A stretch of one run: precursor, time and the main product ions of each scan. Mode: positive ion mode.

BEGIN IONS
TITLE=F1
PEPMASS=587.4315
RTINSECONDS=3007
227.2006 999
175.1330 845
228.2039 668
255.2320 603
157.1224 389
233.1747 218
587.4341 215
133.0860 213
149.0229 113
229.2056 71
309.2778 68
171.1382 66
199.1693 62
135.1174 62
362.1383 55
159.1376 55
413.2679 55
307.2629 53
END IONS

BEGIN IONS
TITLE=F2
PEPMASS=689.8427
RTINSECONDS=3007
184.0734 999
290.2840 434
175.1329 401
278.2839 346
149.0234 213
233.1744 174
157.1224 144
227.2003 117
291.2875 91
307.2625 68
590.5103 49
299.0610 41
176.1364 40
255.2321 39
355.0677 35
285.0081 35
357.0678 34
159.1377 34
END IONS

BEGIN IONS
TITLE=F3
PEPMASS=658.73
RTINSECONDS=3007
290.2839 999
264.2683 179
173.1325 152
278.2839 118
175.1328 85
227.2004 74
357.2422 44
157.1223 39
388.2507 34
233.1748 32
END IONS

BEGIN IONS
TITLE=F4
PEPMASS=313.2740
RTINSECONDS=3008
57.0707 999
69.0706 803
71.0863 793
91.0547 759
83.0862 651
95.0860 563
97.1017 543
85.1018 500
81.0705 479
109.1016 313
149.0233 287
55.0551 273
89.0602 254
111.1172 245
121.1014 240
67.0550 228
135.1170 208
225.0428 198
END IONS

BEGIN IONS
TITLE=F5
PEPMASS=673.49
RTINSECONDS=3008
227.2004 999
357.2421 415
290.2839 393
278.2838 379
228.2038 171
255.2102 162
233.1745 102
358.2452 90
291.2875 72
591.5159 68
185.1323 57
307.2625 54
592.5242 54
639.4416 53
264.2680 53
279.2870 52
276.2677 34
533.4573 33
END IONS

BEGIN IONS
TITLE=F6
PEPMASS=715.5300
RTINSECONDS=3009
227.2005 999
184.0734 755
175.1329 370
149.0234 332
233.1747 180
157.1224 161
228.2040 100
307.2615 81
191.1428 41
159.1382 40
363.2886 39
185.0765 38
309.2269 36
176.1364 34
520.2964 34
167.0338 33
291.2163 30
END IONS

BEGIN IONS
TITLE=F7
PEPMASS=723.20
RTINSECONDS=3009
549.4881 999
175.1330 993
313.2734 818
551.5024 798
227.2004 785
199.1693 683
255.2317 571
283.2630 536
550.4914 530
284.2662 492
233.1743 447
157.1223 415
256.2347 368
552.5054 358
228.2038 350
200.1727 330
537.4877 324
299.2576 302
END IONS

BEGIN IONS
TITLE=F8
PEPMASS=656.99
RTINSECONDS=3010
173.1325 999
227.2004 650
175.1329 381
357.2419 266
157.1222 168
233.1746 162
174.1358 139
278.2842 123
228.2036 105
185.1322 97
290.2833 93
358.2458 76
255.2097 56
176.1363 42
149.0236 40
159.1167 39
307.2627 37
159.1381 36
END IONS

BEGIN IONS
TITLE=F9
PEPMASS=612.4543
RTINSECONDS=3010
227.2004 999
175.1329 362
355.0693 204
299.0610 200
157.1224 179
285.0095 178
264.2682 159
233.1748 159
228.2042 120
356.0704 77
239.0943 75
149.0235 69
357.0670 68
133.0859 67
300.0621 61
286.0095 61
282.2780 45
326.3412 42
END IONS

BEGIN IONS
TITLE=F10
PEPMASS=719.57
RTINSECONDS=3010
283.2630 999
199.1693 779
227.2005 650
255.2317 604
184.0735 361
549.4882 201
284.2665 194
228.2041 145
256.2351 124
200.1727 116
149.0234 111
175.1331 78
233.1749 40
185.0769 36
307.2636 33
278.2841 32
END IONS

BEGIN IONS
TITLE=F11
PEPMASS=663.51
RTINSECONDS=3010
278.2840 999
279.2874 195
264.2683 195
290.2839 87
291.2871 79
292.2986 39
175.1329 39
266.2840 36
376.2511 32
END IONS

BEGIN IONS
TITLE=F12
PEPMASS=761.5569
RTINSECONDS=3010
309.2786 999
199.1693 934
227.2005 305
342.3000 236
310.2818 175
200.1726 99
255.2316 97
184.0734 81
328.2844 73
281.2474 65
354.2999 59
299.0617 47
175.1330 47
285.0094 45
228.2039 43
355.0694 40
359.0280 40
307.2634 31
END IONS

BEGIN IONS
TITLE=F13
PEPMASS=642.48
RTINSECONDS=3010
278.2841 999
290.2840 751
291.2873 176
264.2684 158
175.1330 143
255.2317 84
227.2005 83
282.2790 65
270.2789 64
292.2988 58
157.1224 52
233.1747 51
279.2882 47
376.2516 40
133.0861 36
276.2691 31
END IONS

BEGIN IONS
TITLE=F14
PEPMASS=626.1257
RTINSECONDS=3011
227.2005 999
282.2790 438
270.2790 435
278.2841 372
355.0700 314
175.1329 296
285.0096 239
299.0617 228
149.0234 177
606.5654 173
264.2686 154
359.0280 144
605.5621 141
283.2850 139
271.2823 138
157.1224 132
461.3046 116
223.0636 111
END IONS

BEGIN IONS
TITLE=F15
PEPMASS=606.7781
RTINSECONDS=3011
255.2317 999
175.1330 306
495.2656 207
256.2354 186
227.2004 160
157.1226 139
233.1746 130
479.2724 121
496.2689 81
133.0861 80
439.2014 57
169.0262 38
309.2786 38
149.0234 33
551.3300 31
END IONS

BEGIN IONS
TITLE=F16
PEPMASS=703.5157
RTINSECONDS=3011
184.0735 999
175.1331 160
355.0699 119
227.2006 117
359.0283 116
285.0096 108
299.0618 99
604.5273 96
149.0234 80
605.5315 70
157.1224 62
233.1747 62
307.2632 52
223.0638 49
356.0693 43
360.0284 42
225.0426 41
282.2791 38
END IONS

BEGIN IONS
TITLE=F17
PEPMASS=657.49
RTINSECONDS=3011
173.1326 999
227.2005 665
175.1329 528
357.2419 272
157.1224 238
233.1746 231
174.1359 137
185.1327 128
228.2038 116
278.2842 86
358.2454 79
290.2835 58
149.0232 54
307.2632 45
176.1364 45
291.2160 44
326.3415 44
309.2267 43
END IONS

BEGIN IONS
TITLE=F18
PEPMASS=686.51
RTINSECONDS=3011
604.5275 999
175.1330 821
149.0234 664
605.5312 581
299.0616 574
355.0694 538
285.0092 471
359.0286 464
233.1749 361
157.1225 349
225.0430 279
356.0704 237
590.5114 216
255.2313 205
223.0634 195
227.2004 186
300.0611 185
588.4938 173
END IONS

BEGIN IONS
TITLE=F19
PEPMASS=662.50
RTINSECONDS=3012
278.2841 999
290.2840 382
279.2874 210
291.2873 114
264.2685 106
292.2981 40
376.2513 33
END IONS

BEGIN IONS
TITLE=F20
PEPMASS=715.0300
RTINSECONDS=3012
227.2004 999
184.0733 687
175.1330 475
149.0233 300
233.1746 212
157.1223 189
307.2624 88
228.2042 72
283.2632 48
291.2163 47
363.2881 44
524.4740 42
176.1361 41
159.1381 40
294.2789 36
191.1429 33
299.0614 33
173.1175 33
END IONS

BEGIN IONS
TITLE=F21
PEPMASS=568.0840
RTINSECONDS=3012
227.2004 999
175.1330 246
238.2529 120
157.1224 112
239.2561 95
149.0233 92
228.2039 90
224.2369 84
425.8271 81
233.1747 79
491.5009 66
225.2404 59
133.0861 59
548.5220 57
278.2831 56
519.4957 56
407.8177 51
481.8170 43
END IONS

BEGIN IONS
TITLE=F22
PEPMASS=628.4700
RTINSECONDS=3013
227.2004 999
278.2840 410
264.2683 170
228.2037 161
175.1329 136
149.0232 110
285.0091 109
299.0615 107
355.0692 107
461.3048 80
157.1223 61
279.2876 61
359.0277 54
223.0635 49
356.0697 48
431.2582 48
233.1746 46
225.0427 43
END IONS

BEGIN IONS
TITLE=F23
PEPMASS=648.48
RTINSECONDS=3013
278.2840 999
264.2683 686
279.2873 240
265.2718 150
233.1747 50
376.2515 42
362.2361 37
END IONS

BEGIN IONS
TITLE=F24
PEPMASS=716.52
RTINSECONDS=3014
184.0734 999
227.2005 668
175.1330 230
149.0234 194
228.2039 102
233.1747 99
157.1222 98
307.2630 47
185.0771 35
294.2779 34
278.2834 31
END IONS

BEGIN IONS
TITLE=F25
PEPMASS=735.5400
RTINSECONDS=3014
283.2628 999
199.1692 805
255.2316 320
227.2004 309
284.2662 145
200.1726 72
175.1329 41
256.2347 40
END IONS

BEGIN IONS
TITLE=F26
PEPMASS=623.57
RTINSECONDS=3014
282.2788 999
270.2788 951
605.5615 568
606.5649 268
623.5716 212
283.2823 209
504.5138 203
271.2821 185
175.1329 135
338.3048 95
505.5172 73
233.1746 67
354.3001 62
294.2786 61
157.1223 57
607.5673 54
322.3103 54
532.5089 50
END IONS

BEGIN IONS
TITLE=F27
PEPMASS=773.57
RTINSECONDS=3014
175.1328 999
184.0733 650
233.1748 494
342.3000 469
365.2103 450
355.0701 329
340.2845 325
307.2626 318
299.0612 309
351.1939 288
354.2989 274
167.0338 252
587.4407 249
413.2662 249
359.0286 243
229.0393 226
169.9901 215
352.1945 203
END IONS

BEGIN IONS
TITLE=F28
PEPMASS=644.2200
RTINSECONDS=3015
278.2839 999
290.2839 313
264.2683 170
175.1329 156
279.2873 154
291.2868 97
157.1224 78
233.1741 44
227.2007 43
376.2509 42
255.2318 39
292.2990 37
296.2947 30
END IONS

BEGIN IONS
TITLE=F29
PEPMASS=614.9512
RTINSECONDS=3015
227.2004 999
175.1329 699
264.2683 504
233.1746 334
613.4326 300
228.2037 236
572.5414 96
265.2715 93
299.0611 88
176.1363 87
357.0671 80
307.2621 73
291.2152 67
301.0589 66
300.0627 61
356.0702 55
474.4669 55
177.1126 54
END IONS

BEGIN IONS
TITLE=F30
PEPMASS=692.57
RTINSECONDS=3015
184.0733 999
255.2316 537
227.2004 484
256.2349 94
228.2038 85
278.2840 57
185.0769 54
290.2838 39
149.0233 37
175.1329 36
END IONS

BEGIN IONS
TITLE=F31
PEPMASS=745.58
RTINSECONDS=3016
309.2784 999
199.1692 970
359.0280 391
355.0697 255
285.0093 246
310.2817 230
299.0614 221
360.0284 160
200.1725 134
227.2004 116
361.0259 108
356.0702 108
195.0029 98
175.1330 97
225.0427 92
300.0620 75
167.0555 73
286.0095 71
END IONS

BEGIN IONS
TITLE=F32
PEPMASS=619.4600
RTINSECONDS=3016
175.1329 999
233.1745 434
227.2003 347
176.1367 116
291.2160 99
367.2683 88
251.1844 82
617.5968 79
309.2268 77
603.5471 75
255.2316 73
572.5422 64
234.1774 40
294.2795 40
239.1067 40
307.2634 39
362.1370 38
282.2782 37
END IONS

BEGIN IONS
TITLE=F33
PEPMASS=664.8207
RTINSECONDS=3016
278.2840 999
279.2873 365
264.2684 272
359.0282 89
175.1329 80
265.2718 62
227.2003 54
266.2839 42
280.2906 38
376.2516 33
157.1223 31
292.2991 31
END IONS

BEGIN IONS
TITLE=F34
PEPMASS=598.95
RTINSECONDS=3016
175.1329 999
227.2005 447
255.2317 433
157.1223 421
233.1745 348
149.0234 299
527.3651 257
133.0860 166
471.3018 119
469.2855 109
176.1365 100
299.0616 92
238.2527 89
256.2347 82
228.2038 81
159.1379 80
505.3358 76
525.3482 72
END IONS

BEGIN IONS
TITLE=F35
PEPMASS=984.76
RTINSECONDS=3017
255.2317 999
283.2628 165
256.2345 159
227.2004 144
299.0614 38
355.0695 34
359.0281 31
284.2662 30
END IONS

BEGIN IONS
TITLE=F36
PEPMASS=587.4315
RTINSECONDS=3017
255.2315 999
227.2005 301
228.2038 223
175.1330 214
157.1223 102
233.1744 70
149.0232 52
133.0859 50
587.4358 49
513.3487 49
362.1389 37
199.1694 35
264.0652 34
229.2059 31
END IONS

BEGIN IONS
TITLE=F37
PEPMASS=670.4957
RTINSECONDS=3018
227.2005 999
175.1329 267
149.0234 213
233.1747 120
590.5121 116
290.2837 107
157.1223 105
359.0284 95
285.0095 92
355.0692 85
299.0615 75
534.3719 70
361.0255 68
225.0429 62
360.0291 58
591.5173 44
307.2635 44
223.0630 40
END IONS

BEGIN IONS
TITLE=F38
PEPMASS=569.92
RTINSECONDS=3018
227.2004 999
175.1330 302
228.2039 222
157.1223 154
149.0233 152
309.2777 123
233.1740 102
133.0861 81
513.3499 75
457.2874 68
278.2840 45
123.1171 42
422.8017 42
176.1360 38
514.3519 35
310.2825 34
135.1165 33
121.1016 33
END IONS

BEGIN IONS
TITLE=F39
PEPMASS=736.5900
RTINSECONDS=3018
283.2628 999
199.1692 811
255.2315 318
227.2003 314
284.2661 201
549.4877 186
200.1726 107
256.2347 56
228.2038 47
END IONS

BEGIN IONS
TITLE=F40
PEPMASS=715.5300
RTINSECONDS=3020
184.0733 999
227.2003 755
175.1329 282
149.0233 133
233.1746 133
157.1223 131
228.2041 85
307.2625 64
185.0774 45
291.2164 35
294.2780 32
283.2620 32
363.2885 31
176.1362 30
END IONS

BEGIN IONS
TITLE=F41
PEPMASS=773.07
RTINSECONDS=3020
175.1330 999
167.0338 675
184.0735 538
233.1746 509
307.2626 323
413.2665 285
342.3000 276
365.2092 268
587.4414 225
351.1945 220
340.2834 184
255.2320 181
352.1944 162
299.0610 141
169.9898 140
291.2163 135
383.2094 133
227.2010 133
END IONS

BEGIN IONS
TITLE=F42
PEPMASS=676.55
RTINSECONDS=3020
255.2317 999
227.2004 967
290.2839 377
256.2350 210
278.2839 182
228.2038 164
173.1325 121
291.2870 78
264.2683 71
175.1328 48
279.2877 39
357.2419 32
END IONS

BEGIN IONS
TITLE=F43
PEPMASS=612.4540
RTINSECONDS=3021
227.2005 999
175.1329 395
355.0698 175
157.1223 173
299.0616 173
285.0095 165
610.4379 150
233.1747 149
264.2685 142
228.2038 116
356.0699 80
239.0948 69
300.0622 65
133.0861 64
357.0674 61
149.0234 59
519.3880 52
286.0097 47
END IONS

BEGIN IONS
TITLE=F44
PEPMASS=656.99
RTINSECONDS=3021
173.1325 999
227.2005 637
175.1329 308
357.2421 281
157.1223 145
174.1360 129
233.1748 125
278.2843 119
185.1326 98
228.2039 95
290.2845 80
358.2446 70
255.2099 56
307.2627 42
149.0237 40
176.1366 36
159.1168 34
159.1379 31
END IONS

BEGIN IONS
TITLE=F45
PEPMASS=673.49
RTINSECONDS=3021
227.2004 999
255.2317 952
173.1325 161
278.2839 61
290.2839 45
357.2421 44
149.0233 36
END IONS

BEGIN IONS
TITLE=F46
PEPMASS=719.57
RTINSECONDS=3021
184.0734 999
283.2629 847
199.1693 660
227.2005 434
255.2317 398
549.4877 232
284.2663 179
149.0234 112
228.2040 105
200.1727 92
175.1330 90
185.0769 74
256.2350 68
307.2628 42
233.1745 41
278.2846 39
157.1224 37
END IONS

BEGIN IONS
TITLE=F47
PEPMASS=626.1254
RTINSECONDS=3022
227.2004 999
461.3046 608
431.2579 481
571.3785 274
278.2840 263
175.1328 252
270.2787 244
282.2789 242
355.0692 237
527.3880 225
299.0613 189
285.0090 185
149.0233 156
462.3090 154
449.3044 153
487.3192 147
264.2683 123
359.0279 121
END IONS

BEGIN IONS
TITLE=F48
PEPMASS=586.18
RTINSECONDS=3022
227.2004 999
228.2038 188
175.1330 128
157.1224 68
513.3495 50
149.0233 45
233.1742 40
133.0860 38
END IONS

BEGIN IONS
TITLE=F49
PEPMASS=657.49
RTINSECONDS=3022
173.1324 999
227.2004 652
175.1328 401
357.2418 303
157.1222 185
233.1743 149
278.2837 126
228.2038 123
174.1357 122
185.1324 108
290.2835 86
358.2455 74
307.2621 56
159.1168 47
149.0232 46
255.2092 45
265.1952 42
639.4392 41
END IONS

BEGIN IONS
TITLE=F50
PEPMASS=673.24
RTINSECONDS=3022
227.2003 999
255.2316 972
173.1324 128
278.2838 53
290.2838 45
357.2416 39
END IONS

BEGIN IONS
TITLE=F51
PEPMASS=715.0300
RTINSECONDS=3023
184.0733 999
227.2004 688
175.1330 317
233.1747 148
157.1225 118
149.0231 94
307.2643 57
228.2035 51
283.2628 42
176.1363 32
END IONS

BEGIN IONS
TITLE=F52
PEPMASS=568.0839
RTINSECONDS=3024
227.2005 999
309.2785 339
175.1331 237
513.3485 132
157.1224 120
228.2036 108
149.0233 86
310.2812 84
457.2874 82
425.8290 74
238.2527 69
133.0861 65
233.1743 65
239.2565 63
491.5023 56
407.8149 52
426.8299 49
548.5229 39
END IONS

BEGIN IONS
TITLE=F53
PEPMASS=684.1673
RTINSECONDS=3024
604.5273 999
175.1329 541
605.5312 415
359.0279 322
278.2841 310
602.5120 282
149.0233 262
299.0616 251
355.0694 250
157.1225 238
233.1747 235
279.2876 206
285.0093 193
227.2006 180
225.0427 141
603.5165 139
270.2787 99
255.2320 98
END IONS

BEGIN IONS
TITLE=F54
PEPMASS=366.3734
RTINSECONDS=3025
83.0862 999
97.1017 822
69.0707 804
57.0707 593
95.0861 554
81.0705 543
71.0863 523
109.1015 375
111.1171 368
135.1169 362
121.1014 342
85.1018 299
114.0916 283
100.0761 276
67.0549 248
107.0860 235
97.0653 227
149.1326 225
END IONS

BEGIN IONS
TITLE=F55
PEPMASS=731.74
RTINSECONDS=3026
184.0734 999
340.3571 788
366.3728 480
349.3462 324
331.3357 301
341.3605 211
175.1331 198
367.3757 134
195.0030 116
163.1481 101
233.1746 85
307.2633 84
350.3491 79
332.3390 70
185.0771 69
177.1638 69
157.1222 66
227.2004 60
END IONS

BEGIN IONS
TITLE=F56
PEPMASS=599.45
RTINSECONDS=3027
175.1329 999
471.3019 860
527.3649 487
157.1223 442
255.2316 417
233.1746 371
227.2004 269
149.0234 192
133.0861 143
415.2397 131
176.1364 105
469.2857 93
159.1380 85
256.2348 77
251.1849 73
291.2164 67
238.2532 67
367.2668 66
END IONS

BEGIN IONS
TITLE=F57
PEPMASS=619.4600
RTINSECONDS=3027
175.1328 999
157.1222 412
233.1743 377
227.2003 365
133.0859 189
340.3573 130
176.1364 127
149.0234 123
255.2314 112
256.2636 109
159.1380 91
572.5407 78
505.3355 76
268.2634 75
174.0705 62
291.2158 47
367.2675 47
603.5457 44
END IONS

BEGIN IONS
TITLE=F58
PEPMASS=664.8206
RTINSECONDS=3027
278.2840 999
279.2873 403
264.2684 168
175.1329 77
359.0278 75
280.2907 48
292.2994 44
265.2721 37
227.2002 36
266.2839 34
END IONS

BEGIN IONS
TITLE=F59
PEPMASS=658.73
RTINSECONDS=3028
290.2840 999
173.1325 265
278.2839 168
264.2684 166
227.2005 121
175.1329 106
357.2422 70
157.1224 46
233.1745 44
174.1359 42
228.2042 37
END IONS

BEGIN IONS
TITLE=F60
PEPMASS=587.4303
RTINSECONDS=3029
227.2004 999
228.2040 757
175.1329 702
255.2317 693
157.1224 335
513.3502 306
233.1746 187
149.0233 171
133.0862 158
587.4348 156
457.2863 138
427.2522 123
514.3514 116
199.1689 104
229.2074 90
250.2522 90
413.2645 90
362.1411 80
END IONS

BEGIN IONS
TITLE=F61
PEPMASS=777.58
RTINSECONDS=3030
252.2684 999
413.2659 741
270.2789 590
605.5615 560
424.2819 552
406.2715 492
355.0696 378
299.0613 356
285.0093 332
359.0281 302
606.5642 264
253.2718 187
184.0733 184
301.1408 163
356.0701 146
337.3211 142
425.2847 139
414.2692 137
END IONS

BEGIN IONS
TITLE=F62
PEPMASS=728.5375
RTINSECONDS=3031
184.0734 999
340.3572 641
537.4879 211
175.1330 146
538.4911 137
233.1747 66
157.1223 54
359.0284 39
539.4941 38
307.2625 36
255.2317 34
227.2004 33
END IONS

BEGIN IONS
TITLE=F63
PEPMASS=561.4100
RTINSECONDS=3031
175.1329 999
413.2662 484
431.2700 406
157.1223 351
233.1746 325
227.2009 249
486.3215 219
487.3313 202
340.3589 173
432.2726 137
430.2578 137
468.3833 136
299.0609 135
255.2314 123
195.0831 114
176.1364 113
175.0745 95
301.1405 87
END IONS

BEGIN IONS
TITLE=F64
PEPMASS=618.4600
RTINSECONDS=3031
175.1330 999
157.1224 410
233.1743 397
227.2003 321
133.0859 175
176.1359 108
340.3570 93
149.0229 84
159.1381 56
264.2675 50
307.2624 47
309.2267 44
572.5402 44
291.2166 40
304.0967 37
447.2963 36
173.1173 34
349.2599 33
END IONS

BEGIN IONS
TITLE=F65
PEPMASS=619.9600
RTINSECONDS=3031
175.1329 999
157.1223 467
227.2001 400
233.1745 374
340.3580 350
133.0860 207
149.0233 182
159.1379 104
256.2632 64
176.1361 56
173.1169 53
255.2317 47
603.5445 47
495.8318 44
184.0741 43
471.3055 40
572.5473 39
135.1166 37
END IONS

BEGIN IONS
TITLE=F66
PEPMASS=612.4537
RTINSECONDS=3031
227.2004 999
175.1329 348
499.2395 300
299.0612 178
264.2684 170
285.0092 168
355.0694 159
157.1224 156
233.1746 152
228.2040 140
500.2427 136
443.1767 119
356.0707 78
133.0860 73
239.0948 66
300.0617 60
149.0234 51
357.0682 48
END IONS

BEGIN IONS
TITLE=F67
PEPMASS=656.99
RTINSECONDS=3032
227.2004 999
175.1329 606
173.1324 529
157.1224 251
233.1746 247
278.2840 180
357.2424 137
228.2039 137
290.2834 70
307.2628 66
185.1324 62
174.1358 61
176.1363 60
149.0236 60
530.3054 57
517.3381 57
159.1376 56
291.2165 47
END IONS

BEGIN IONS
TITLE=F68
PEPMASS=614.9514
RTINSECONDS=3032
227.2005 999
175.1330 750
264.2684 440
233.1746 318
228.2040 249
572.5400 147
613.4380 134
299.0612 97
307.2627 93
176.1364 88
265.2722 87
501.2481 67
362.1399 67
300.0622 65
554.5287 64
500.2427 60
301.0592 59
357.0677 57
END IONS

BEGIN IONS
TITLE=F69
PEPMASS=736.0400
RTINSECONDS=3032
255.2317 999
227.2005 945
549.4879 384
283.2628 279
175.1330 218
199.1693 215
184.0734 148
256.2350 145
313.2732 140
228.2039 130
563.5042 97
233.1744 95
157.1224 84
307.2624 72
551.5041 72
174.9922 60
327.2886 59
564.5078 49
END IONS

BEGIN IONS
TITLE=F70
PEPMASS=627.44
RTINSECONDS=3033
227.2003 999
461.3040 469
431.2576 363
462.3083 192
571.3785 180
499.2391 175
527.3876 167
175.1329 149
278.2839 144
432.2604 132
355.0695 126
449.3050 109
299.0616 109
487.3199 108
285.0096 102
375.1958 96
228.2035 94
572.3794 89
END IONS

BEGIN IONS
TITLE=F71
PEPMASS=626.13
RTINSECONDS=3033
227.2004 999
461.3043 952
431.2577 667
527.3881 365
571.3782 344
175.1328 268
278.2841 243
487.3192 225
462.3083 208
449.3044 206
499.2414 201
355.0691 199
285.0093 188
299.0618 180
432.2615 180
375.1950 160
471.3247 142
149.0232 134
END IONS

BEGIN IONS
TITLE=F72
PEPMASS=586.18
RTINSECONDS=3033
227.2004 999
228.2038 193
175.1329 142
513.3484 84
157.1222 59
233.1741 49
283.2628 45
149.0232 40
133.0862 34
514.3453 30
END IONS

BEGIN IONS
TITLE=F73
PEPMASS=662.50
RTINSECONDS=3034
278.2840 999
279.2873 214
290.2838 103
292.2993 66
264.2684 57
376.2512 32
291.2870 31
END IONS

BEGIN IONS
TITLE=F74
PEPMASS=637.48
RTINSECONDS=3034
175.1329 999
233.1746 474
157.1223 400
340.3572 338
149.0234 248
133.0860 240
225.0427 145
282.2790 143
238.2529 123
299.0612 123
223.0634 123
291.2163 111
226.2528 110
296.2944 108
284.2943 104
176.1364 100
227.2001 90
619.5775 90
END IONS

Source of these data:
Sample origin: Theonella swinhoei
MS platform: Q Exactive
Preparation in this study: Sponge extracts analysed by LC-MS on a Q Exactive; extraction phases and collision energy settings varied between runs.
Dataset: Theonella swinhoei (white chemotype)
Repository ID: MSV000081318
